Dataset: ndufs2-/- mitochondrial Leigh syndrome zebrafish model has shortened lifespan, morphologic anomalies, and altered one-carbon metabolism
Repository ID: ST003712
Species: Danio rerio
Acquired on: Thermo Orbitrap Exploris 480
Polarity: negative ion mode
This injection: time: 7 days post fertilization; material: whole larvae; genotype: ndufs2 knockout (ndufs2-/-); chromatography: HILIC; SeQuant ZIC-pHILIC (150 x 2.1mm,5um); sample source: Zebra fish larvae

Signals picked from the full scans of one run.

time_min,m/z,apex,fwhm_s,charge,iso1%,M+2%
0.66,96.970,2.9e6,13,-,-,-
0.73,172.958,3.4e6,11,-,-,-
0.76,366.015,1.5e7,6,2,25,-
0.76,367.013,1.3e7,6,2,30,-
0.76,365.016,7.0e6,7,2,28,-
0.76,368.012,5.8e6,6,2,29,-
0.78,509.332,2.6e7,6,1,32,4
0.78,296.086,1.5e7,9,1,3,14
0.78,297.085,1.0e7,7,2,22,-
0.78,865.505,5.7e6,9,1,47,14
0.78,465.306,3.0e6,7,1,20,-
0.81,128.011,2.2e7,20,-,-,-
0.83,339.201,4.2e7,13,1,19,4
0.83,747.520,2.9e7,14,-,-,-
0.83,312.173,2.4e7,6,1,6,-
0.83,773.536,1.2e7,13,1,51,9
0.83,671.269,4.2e6,9,1,36,32
0.83,771.520,2.8e6,11,1,52,12
0.83,749.526,2.7e6,11,-,-,-
0.83,695.314,2.3e6,11,1,31,-
0.83,332.175,2.3e6,10,2,33,-
0.85,325.185,9.2e7,13,1,18,5
0.85,293.180,3.7e6,11,1,18,-
0.85,281.249,3.5e6,6,-,-,-
0.85,137.941,3.1e6,37,-,-,-
0.90,311.170,1.3e8,13,1,18,4
0.90,283.265,1.1e8,14,1,19,1
0.90,255.234,6.7e7,24,1,19,1
0.90,297.154,6.0e7,13,1,16,4
0.90,389.292,5.8e7,13,1,21,2
0.90,417.323,5.2e7,11,1,25,2
0.90,393.279,4.6e7,13,-,-,-
0.90,265.149,1.9e7,11,1,14,4
0.90,762.510,1.6e7,4,-,-,-
0.90,395.276,1.5e7,13,1,22,-
0.90,135.946,7.9e6,32,-,-,-
0.90,418.301,6.0e6,10,1,25,-
0.90,329.250,5.9e6,13,1,21,-
0.90,834.510,3.9e6,10,1,60,-
0.90,301.218,3.7e6,6,1,29,-
